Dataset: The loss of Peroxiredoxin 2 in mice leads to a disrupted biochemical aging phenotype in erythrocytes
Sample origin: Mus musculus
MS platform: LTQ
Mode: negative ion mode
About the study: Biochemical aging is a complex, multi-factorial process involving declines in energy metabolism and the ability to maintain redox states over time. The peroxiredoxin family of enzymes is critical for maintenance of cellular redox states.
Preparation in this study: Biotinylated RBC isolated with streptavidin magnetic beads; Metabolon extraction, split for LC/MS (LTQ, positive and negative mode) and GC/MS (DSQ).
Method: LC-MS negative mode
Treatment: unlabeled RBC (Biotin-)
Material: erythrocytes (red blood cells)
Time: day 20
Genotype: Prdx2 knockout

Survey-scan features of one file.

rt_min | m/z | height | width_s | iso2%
5.49 | 606.5 | 1.2e4 | 3 | -
5.49 | 822.1 | 1.1e4 | 6 | -
5.49 | 230.3 | 1.1e4 | 5 | -
5.49 | 146.1 | 1.0e4 | 2 | -
5.49 | 419.5 | 9.9e3 | 10 | -
5.49 | 468.1 | 8.2e3 | 2 | -
5.49 | 570.4 | 7.8e3 | 2 | -
5.49 | 505.5 | 7.7e3 | 2 | -
5.49 | 220.3 | 6.6e3 | 1 | -
5.49 | 497.6 | 5.6e3 | 2 | -
5.49 | 567.4 | 5.6e3 | 2 | -
5.49 | 776.5 | 5.3e3 | 2 | -
5.49 | 601.3 | 4.9e3 | 3 | -
5.49 | 501.4 | 4.4e3 | 5 | -
5.49 | 204.1 | 4.4e3 | 3 | -
5.49 | 824.9 | 2.2e3 | 3 | -
5.50 | 533.4 | 1.3e4 | 3 | -
5.50 | 182.3 | 1.2e4 | 7 | -
5.50 | 259.1 | 1.0e4 | 2 | -
5.50 | 388.5 | 8.5e3 | 4 | -
5.50 | 382.3 | 8.0e3 | 6 | -
5.50 | 635.3 | 7.6e3 | 2 | -
5.50 | 629.1 | 6.3e3 | 7 | -
5.50 | 723.5 | 6.2e3 | 15 | -
5.50 | 582.1 | 5.6e3 | 3 | -
5.50 | 371.9 | 5.5e3 | 2 | -
5.50 | 884.0 | 4.1e3 | 3 | -
5.51 | 518.5 | 1.4e4 | 13 | -
5.51 | 506.3 | 1.2e4 | 9 | -
5.51 | 355.4 | 1.1e4 | 7 | -
5.51 | 201.2 | 7.8e3 | 3 | -
5.51 | 296.3 | 7.1e3 | 2 | -
5.51 | 488.4 | 4.6e3 | 3 | -
5.51 | 414.4 | 4.6e3 | 4 | -
5.51 | 679.6 | 4.3e3 | 5 | -
5.51 | 733.5 | 3.3e3 | 4 | -
5.51 | 242.5 | 1.3e4 | 3 | -
5.51 | 211.2 | 9.8e3 | 10 | -
5.51 | 261.2 | 8.2e3 | 3 | -
5.51 | 392.1 | 8.0e3 | 4 | -
5.51 | 862.2 | 7.5e3 | 7 | -
5.51 | 384.6 | 5.6e3 | 5 | -
5.51 | 217.1 | 4.9e3 | 6 | -
5.51 | 188.3 | 4.6e3 | 5 | -
5.51 | 544.4 | 4.4e3 | 3 | -
5.51 | 552.8 | 4.1e3 | 5 | -
5.51 | 428.3 | 3.8e3 | 4 | -
5.51 | 754.0 | 2.8e3 | 4 | -
5.52 | 536.7 | 1.3e4 | 4 | -
5.52 | 561.5 | 1.2e4 | 3 | -
5.52 | 494.1 | 1.2e4 | 2 | -
5.52 | 722.5 | 1.2e4 | 9 | -
5.52 | 818.2 | 1.1e4 | 9 | -
5.52 | 187.2 | 1.0e4 | 8 | -
5.52 | 340.6 | 1.0e4 | 3 | -
5.52 | 743.5 | 1.0e4 | 1 | -
5.52 | 636.4 | 9.7e3 | 3 | -
5.52 | 634.5 | 9.5e3 | 10 | -
5.52 | 418.5 | 9.1e3 | 4 | -
5.52 | 688.6 | 8.7e3 | 3 | -
5.52 | 814.6 | 7.4e3 | 6 | -
5.52 | 485.4 | 7.0e3 | 6 | -
5.52 | 695.1 | 6.9e3 | 2 | -
5.52 | 878.6 | 6.8e3 | 8 | -
5.52 | 640.6 | 6.7e3 | 5 | -
5.52 | 754.8 | 5.3e3 | 3 | -
5.52 | 554.8 | 4.7e3 | 3 | -
5.52 | 349.4 | 4.4e3 | 4 | -
5.52 | 829.9 | 3.9e3 | 3 | -
5.52 | 902.5 | 3.5e3 | 3 | -
5.52 | 322.8 | 3.3e3 | 4 | -
5.52 | 672.3 | 3.1e3 | 3 | -
5.52 | 654.7 | 3.1e3 | 4 | -
5.52 | 847.5 | 1.4e4 | 3 | -
5.52 | 846.3 | 1.3e4 | 4 | -
5.52 | 750.5 | 1.2e4 | 2 | -
5.52 | 772.0 | 1.1e4 | 5 | -
5.52 | 579.1 | 1.0e4 | 1 | -
5.52 | 158.3 | 9.6e3 | 6 | -
5.52 | 342.9 | 9.0e3 | 2 | -
5.52 | 523.4 | 8.6e3 | 1 | -
5.52 | 550.2 | 8.2e3 | 3 | -
5.52 | 693.6 | 8.1e3 | 3 | -
5.52 | 551.1 | 7.6e3 | 2 | -
5.52 | 245.3 | 7.4e3 | 3 | -
5.52 | 356.2 | 7.0e3 | 8 | -
5.52 | 689.2 | 7.0e3 | 2 | -
5.52 | 400.1 | 6.8e3 | 4 | -
5.52 | 427.2 | 5.5e3 | 5 | -
5.52 | 768.5 | 5.0e3 | 6 | -
5.52 | 708.5 | 4.3e3 | 8 | -
5.52 | 442.9 | 3.5e3 | 8 | -
5.52 | 435.6 | 3.4e3 | 5 | -
5.52 | 569.1 | 2.9e3 | 4 | -
5.53 | 247.4 | 1.1e4 | 1 | -
5.53 | 738.5 | 8.3e3 | 4 | -
5.53 | 539.5 | 7.1e3 | 4 | -
5.53 | 209.2 | 6.7e3 | 4 | -
5.53 | 710.6 | 6.2e3 | 3 | -
5.53 | 770.5 | 5.5e3 | 3 | -
5.53 | 904.5 | 4.8e3 | 6 | -
5.53 | 624.6 | 4.4e3 | 5 | -
5.53 | 888.4 | 4.2e3 | 3 | -
5.53 | 632.5 | 4.1e3 | 4 | -
5.53 | 610.2 | 4.0e3 | 9 | -
5.53 | 274.2 | 4.0e3 | 5 | -
5.53 | 668.6 | 4.0e3 | 4 | -
5.53 | 523.2 | 3.7e3 | 3 | -
5.53 | 335.3 | 2.9e3 | 3 | -
5.54 | 463.3 | 8.0e3 | 7 | -
5.54 | 377.6 | 7.7e3 | 3 | -
5.54 | 680.7 | 6.8e3 | 5 | -
5.54 | 310.5 | 5.5e3 | 3 | -
5.54 | 421.5 | 5.4e3 | 7 | -
5.54 | 480.3 | 4.8e3 | 3 | -
5.54 | 891.8 | 4.0e3 | 4 | -
5.54 | 508.1 | 4.0e3 | 3 | -
5.54 | 368.4 | 3.3e3 | 4 | -
5.54 | 538.6 | 1.0e4 | 7 | -
5.54 | 645.7 | 8.6e3 | 8 | -
5.54 | 869.1 | 7.7e3 | 4 | -
5.54 | 815.5 | 6.1e3 | 8 | -
5.54 | 189.3 | 6.0e3 | 4 | -
5.54 | 273.2 | 5.6e3 | 9 | -
5.54 | 694.0 | 5.4e3 | 4 | -
5.54 | 451.7 | 4.8e3 | 2 | -
5.54 | 837.6 | 3.7e3 | 1 | -
5.54 | 126.2 | 3.5e3 | 5 | -
5.54 | 628.7 | 3.4e3 | 4 | -
5.55 | 537.2 | 7.7e3 | 7 | -
5.55 | 482.3 | 4.8e3 | 3 | -
5.55 | 568.5 | 4.7e3 | 3 | -
5.55 | 521.4 | 4.0e3 | 4 | -
5.55 | 667.8 | 3.9e3 | 5 | -
5.55 | 702.0 | 2.4e3 | 2 | -
5.56 | 109.1 | 1.1e4 | 39 | -
5.56 | 649.6 | 1.1e4 | 7 | -
5.56 | 618.6 | 8.6e3 | 6 | -
5.56 | 881.7 | 7.9e3 | 3 | -
5.56 | 448.5 | 7.8e3 | 4 | -
5.56 | 555.6 | 7.6e3 | 5 | -
5.56 | 426.6 | 7.2e3 | 3 | -
5.56 | 885.1 | 6.8e3 | 3 | -
5.56 | 478.5 | 1.3e4 | 5 | -
5.56 | 372.4 | 1.2e4 | 2 | -
5.56 | 721.5 | 7.3e3 | 5 | -
5.56 | 609.0 | 6.2e3 | 7 | -
5.56 | 108.0 | 6.1e3 | 6 | -
5.56 | 455.4 | 6.1e3 | 3 | -
5.56 | 324.3 | 5.7e3 | 5 | -
5.56 | 872.0 | 4.6e3 | 3 | -
5.56 | 851.5 | 3.2e3 | 3 | -
5.56 | 429.4 | 2.6e3 | 2 | -
5.57 | 208.3 | 1.4e4 | 2 | -
5.57 | 693.4 | 8.4e3 | 2 | -
5.57 | 536.3 | 8.3e3 | 2 | -
5.57 | 886.3 | 7.2e3 | 5 | -
5.57 | 644.7 | 6.6e3 | 7 | -
5.57 | 456.4 | 5.7e3 | 3 | -
5.57 | 635.8 | 5.5e3 | 2 | -
5.57 | 471.4 | 5.4e3 | 2 | -
5.57 | 451.4 | 5.2e3 | 1 | -
5.57 | 868.3 | 5.0e3 | 3 | -
5.57 | 454.7 | 4.9e3 | 3 | -
5.57 | 162.2 | 4.8e3 | 10 | -
5.57 | 862.6 | 4.8e3 | 3 | -
5.57 | 849.1 | 4.6e3 | 3 | -
5.57 | 522.6 | 4.3e3 | 4 | -
5.57 | 678.0 | 3.7e3 | 3 | -
5.57 | 414.0 | 2.8e3 | 3 | -
5.57 | 391.1 | 8.2e3 | 6 | -
5.57 | 383.3 | 8.2e3 | 3 | -
5.57 | 265.3 | 5.8e3 | 8 | -
5.57 | 607.6 | 5.7e3 | 4 | -
5.57 | 792.7 | 5.5e3 | 7 | -
5.57 | 544.2 | 5.0e3 | 3 | -
5.57 | 709.0 | 4.6e3 | 5 | -
5.57 | 494.3 | 3.0e3 | 4 | -
5.58 | 377.2 | 1.2e4 | 2 | -
5.58 | 709.6 | 6.2e3 | 7 | -
5.58 | 816.3 | 6.2e3 | 2 | -
5.58 | 656.6 | 5.6e3 | 5 | -
5.58 | 564.5 | 5.5e3 | 4 | -
5.58 | 160.3 | 5.4e3 | 4 | -
5.58 | 565.6 | 5.3e3 | 2 | -
5.58 | 469.9 | 5.0e3 | 2 | -
5.58 | 370.4 | 4.7e3 | 6 | -
5.58 | 483.4 | 3.2e3 | 4 | -
5.58 | 192.4 | 3.0e3 | 2 | -
5.58 | 260.1 | 2.6e3 | 2 | -
5.59 | 561.6 | 1.3e4 | 2 | -
5.59 | 583.9 | 8.7e3 | 5 | -
5.59 | 450.4 | 7.8e3 | 2 | -
5.59 | 296.4 | 7.4e3 | 4 | -
5.59 | 280.6 | 5.9e3 | 5 | -
5.59 | 570.0 | 5.3e3 | 1 | -
5.59 | 399.6 | 5.2e3 | 3 | -
5.59 | 623.7 | 5.0e3 | 3 | -
5.59 | 598.4 | 5.0e3 | 3 | -
5.59 | 120.2 | 5.0e3 | 3 | -
5.59 | 571.0 | 4.0e3 | 3 | -
5.59 | 579.6 | 3.5e3 | 3 | -
5.59 | 654.7 | 3.3e3 | 4 | -
5.59 | 675.9 | 2.6e3 | 4 | -
5.59 | 263.1 | 2.5e3 | 4 | -
5.59 | 744.6 | 2.4e3 | 4 | -
5.59 | 392.8 | 1.3e4 | 7 | -
5.59 | 694.5 | 9.0e3 | 4 | -
5.59 | 889.4 | 8.2e3 | 2 | -
5.59 | 884.1 | 7.4e3 | 4 | -
5.59 | 358.6 | 7.2e3 | 4 | -
5.59 | 729.5 | 6.1e3 | 3 | -
5.59 | 440.4 | 4.5e3 | 4 | -
5.60 | 228.6 | 1.4e4 | 3 | -
5.60 | 778.4 | 9.1e3 | 5 | -
5.60 | 593.6 | 7.7e3 | 5 | -
5.60 | 131.1 | 7.1e3 | 7 | -
5.60 | 556.4 | 6.9e3 | 4 | -
5.60 | 626.5 | 5.8e3 | 5 | -
5.60 | 666.8 | 5.7e3 | 9 | -
5.60 | 202.3 | 4.0e3 | 3 | -
5.61 | 719.7 | 1.4e4 | 4 | -
5.61 | 877.6 | 1.1e4 | 3 | -
5.61 | 382.3 | 1.1e4 | 2 | -
5.61 | 104.2 | 9.3e3 | 5 | -
5.61 | 386.4 | 9.2e3 | 3 | -
5.61 | 887.1 | 7.8e3 | 3 | -
5.61 | 424.6 | 6.6e3 | 2 | -
5.61 | 385.3 | 6.3e3 | 3 | -
5.61 | 681.7 | 4.1e3 | 6 | -
5.62 | 189.0 | 1.4e4 | 3 | -
5.62 | 480.4 | 1.3e4 | 2 | -
5.62 | 528.3 | 1.2e4 | 2 | -
5.62 | 136.2 | 1.1e4 | 5 | -
5.62 | 622.6 | 1.1e4 | 5 | -
5.62 | 817.4 | 9.9e3 | 2 | -
5.62 | 334.5 | 9.0e3 | 5 | -
5.62 | 114.2 | 8.2e3 | 6 | -
5.62 | 235.1 | 6.3e3 | 2 | -
5.62 | 953.8 | 5.7e3 | 3 | -
5.62 | 413.2 | 4.2e3 | 5 | -
5.62 | 630.3 | 4.0e3 | 3 | -
5.62 | 766.4 | 1.4e4 | 2 | -
5.62 | 530.8 | 1.4e4 | 4 | -
5.62 | 600.1 | 1.3e4 | 1 | -
5.62 | 724.4 | 1.3e4 | 3 | -
5.62 | 632.4 | 1.2e4 | 3 | -
5.62 | 620.5 | 1.2e4 | 1 | -
5.62 | 763.5 | 8.9e3 | 3 | -
5.62 | 174.1 | 8.8e3 | 9 | -
5.62 | 670.3 | 8.7e3 | 2 | -
5.62 | 595.8 | 8.7e3 | 4 | -
5.62 | 751.6 | 8.6e3 | 2 | -
5.62 | 415.0 | 8.3e3 | 7 | -
5.62 | 374.3 | 8.0e3 | 5 | -
5.62 | 848.0 | 7.5e3 | 4 | -
5.62 | 739.4 | 4.7e3 | 4 | -
5.63 | 529.5 | 1.4e4 | 2 | -
5.63 | 776.6 | 1.2e4 | 3 | -
5.63 | 658.2 | 1.2e4 | 3 | -
5.63 | 837.5 | 1.1e4 | 10 | -
5.63 | 742.5 | 1.1e4 | 2 | -
5.63 | 167.1 | 9.3e3 | 14 | -
5.63 | 479.5 | 8.1e3 | 2 | -
5.63 | 443.5 | 8.0e3 | 4 | -
5.63 | 401.4 | 8.0e3 | 4 | -
5.63 | 180.2 | 7.9e3 | 6 | -
5.63 | 224.2 | 2.9e3 | 6 | -
5.63 | 168.3 | 1.2e4 | 3 | -
5.63 | 195.1 | 1.0e4 | 4 | -
5.63 | 327.3 | 9.9e3 | 4 | -
5.63 | 375.0 | 8.5e3 | 5 | -
5.63 | 433.4 | 8.3e3 | 5 | -
5.63 | 210.1 | 8.2e3 | 1 | -
5.63 | 616.3 | 7.3e3 | 2 | -
5.63 | 178.4 | 7.2e3 | 3 | -
5.63 | 883.6 | 5.6e3 | 3 | -
5.63 | 128.2 | 5.3e3 | 4 | -
5.63 | 839.5 | 4.9e3 | 5 | -
5.63 | 589.5 | 4.7e3 | 2 | -
5.64 | 137.1 | 1.2e4 | 39 | -
5.64 | 722.1 | 1.1e4 | 3 | -
5.64 | 512.7 | 1.1e4 | 3 | -
5.64 | 854.5 | 8.5e3 | 3 | -
5.64 | 470.4 | 8.5e3 | 3 | -
5.64 | 423.6 | 7.1e3 | 3 | -
5.64 | 730.3 | 3.8e3 | 2 | -
5.65 | 125.1 | 1.1e4 | 2 | -
5.65 | 395.2 | 1.1e4 | 4 | -
5.65 | 410.3 | 8.6e3 | 4 | -
5.65 | 491.4 | 7.8e3 | 4 | -
5.65 | 154.2 | 5.9e3 | 3 | -
5.65 | 463.5 | 5.5e3 | 11 | -
5.65 | 170.3 | 4.6e3 | 7 | -
5.65 | 696.7 | 4.5e3 | 2 | -
5.65 | 806.3 | 4.2e3 | 5 | -
5.65 | 828.7 | 3.5e3 | 3 | -
5.65 | 886.9 | 1.2e4 | 1 | -
5.65 | 565.2 | 1.1e4 | 3 | -
5.65 | 225.3 | 9.7e3 | 6 | -
5.65 | 687.2 | 9.2e3 | 2 | -
5.65 | 343.0 | 8.5e3 | 3 | -
5.65 | 872.5 | 7.6e3 | 4 | -
5.65 | 424.4 | 6.7e3 | 13 | -
5.65 | 217.2 | 5.7e3 | 4 | -
5.65 | 613.4 | 5.2e3 | 4 | -
5.65 | 230.4 | 4.1e3 | 2 | -
5.65 | 288.2 | 3.4e3 | 2 | -
5.66 | 279.3 | 1.4e4 | 37 | -
5.66 | 131.1 | 1.3e4 | 2 | -
5.66 | 381.2 | 1.3e4 | 3 | -
5.66 | 367.1 | 1.3e4 | 1 | -
5.66 | 538.6 | 1.3e4 | 3 | -
5.66 | 460.7 | 1.1e4 | 2 | -
5.66 | 429.3 | 8.6e3 | 2 | -
5.66 | 838.3 | 8.4e3 | 6 | -
5.66 | 614.8 | 7.7e3 | 2 | -
5.66 | 666.3 | 7.3e3 | 4 | -
5.66 | 474.5 | 6.4e3 | 3 | -
5.66 | 418.3 | 4.9e3 | 3 | -
5.66 | 579.3 | 3.8e3 | 5 | -
5.66 | 771.3 | 2.8e3 | 3 | -
5.67 | 328.5 | 1.3e4 | 4 | -
5.67 | 259.0 | 1.1e4 | 3 | -
5.67 | 761.8 | 9.6e3 | 3 | -
5.67 | 826.4 | 8.9e3 | 6 | -
5.67 | 338.8 | 4.9e3 | 4 | -
5.67 | 902.7 | 3.7e3 | 7 | -
5.67 | 745.5 | 3.0e3 | 4 | -
5.67 | 554.3 | 2.9e3 | 3 | -
5.68 | 592.4 | 8.3e3 | 4 | -
5.68 | 885.0 | 7.6e3 | 2 | -
5.68 | 881.8 | 7.6e3 | 3 | -
5.68 | 371.3 | 7.1e3 | 6 | -
5.68 | 357.1 | 7.1e3 | 4 | -
5.68 | 903.7 | 6.8e3 | 3 | -
5.68 | 520.7 | 6.5e3 | 7 | -
5.68 | 312.3 | 5.7e3 | 4 | -
5.68 | 507.7 | 4.7e3 | 4 | -
5.68 | 522.5 | 4.3e3 | 6 | -
5.68 | 708.5 | 3.7e3 | 5 | -
5.68 | 805.5 | 3.5e3 | 9 | -
5.68 | 423.3 | 1.3e4 | 16 | -
5.68 | 372.4 | 9.6e3 | 4 | -
5.68 | 555.5 | 6.9e3 | 4 | -
5.68 | 350.5 | 6.5e3 | 4 | -
5.68 | 690.7 | 6.0e3 | 3 | -
5.68 | 582.4 | 5.8e3 | 4 | -
5.68 | 397.4 | 5.4e3 | 3 | -
5.68 | 688.3 | 5.4e3 | 2 | -
5.68 | 457.5 | 5.1e3 | 4 | -
5.68 | 287.4 | 5.0e3 | 5 | -
5.68 | 387.2 | 4.6e3 | 7 | -
5.68 | 340.5 | 4.2e3 | 4 | -
5.68 | 385.4 | 4.1e3 | 5 | -
5.68 | 263.2 | 3.6e3 | 4 | -
5.68 | 549.4 | 2.8e3 | 2 | -
5.68 | 396.8 | 2.7e3 | 3 | -
5.69 | 441.5 | 1.1e4 | 3 | -
5.69 | 862.4 | 9.9e3 | 6 | -
5.69 | 390.3 | 8.2e3 | 3 | -
5.69 | 645.5 | 7.3e3 | 4 | -
5.69 | 472.1 | 6.6e3 | 2 | -
5.69 | 360.4 | 6.6e3 | 4 | -
5.69 | 707.8 | 6.4e3 | 4 | -
5.69 | 534.6 | 4.9e3 | 7 | -
5.69 | 598.2 | 3.8e3 | 5 | -
5.69 | 768.5 | 3.0e3 | 2 | -
5.69 | 543.5 | 2.3e3 | 4 | -
5.70 | 420.4 | 9.5e3 | 6 | -
5.70 | 816.4 | 7.0e3 | 5 | -
5.70 | 845.4 | 6.4e3 | 6 | -
5.70 | 258.4 | 4.3e3 | 3 | -
5.70 | 194.3 | 3.9e3 | 4 | -
5.70 | 292.5 | 3.9e3 | 6 | -
5.70 | 678.5 | 3.8e3 | 3 | -
5.70 | 434.5 | 3.2e3 | 10 | -
5.70 | 596.6 | 2.8e3 | 4 | -
5.70 | 495.6 | 1.2e4 | 2 | -
5.70 | 222.2 | 9.5e3 | 6 | -
5.70 | 471.3 | 8.6e3 | 2 | -
5.70 | 731.6 | 7.4e3 | 15 | -
5.70 | 721.4 | 4.7e3 | 6 | -
5.70 | 391.0 | 4.5e3 | 5 | -
5.70 | 901.7 | 3.1e3 | 2 | -
5.71 | 465.6 | 7.6e3 | 4 | -
5.71 | 653.5 | 5.6e3 | 1 | -
5.71 | 223.2 | 5.5e3 | 12 | -
5.71 | 130.2 | 4.4e3 | 7 | -
5.71 | 623.8 | 3.9e3 | 2 | -
5.71 | 482.5 | 3.3e3 | 7 | -
5.71 | 531.3 | 3.0e3 | 2 | -
5.72 | 379.4 | 9.0e3 | 4 | -
5.72 | 796.3 | 8.8e3 | 4 | -
5.72 | 804.6 | 6.4e3 | 14 | -
5.72 | 828.4 | 3.5e3 | 3 | -
5.72 | 238.3 | 3.4e3 | 4 | -
5.72 | 814.3 | 2.8e3 | 4 | -
5.72 | 712.5 | 2.8e3 | 3 | -
5.72 | 628.3 | 1.2e4 | 6 | -
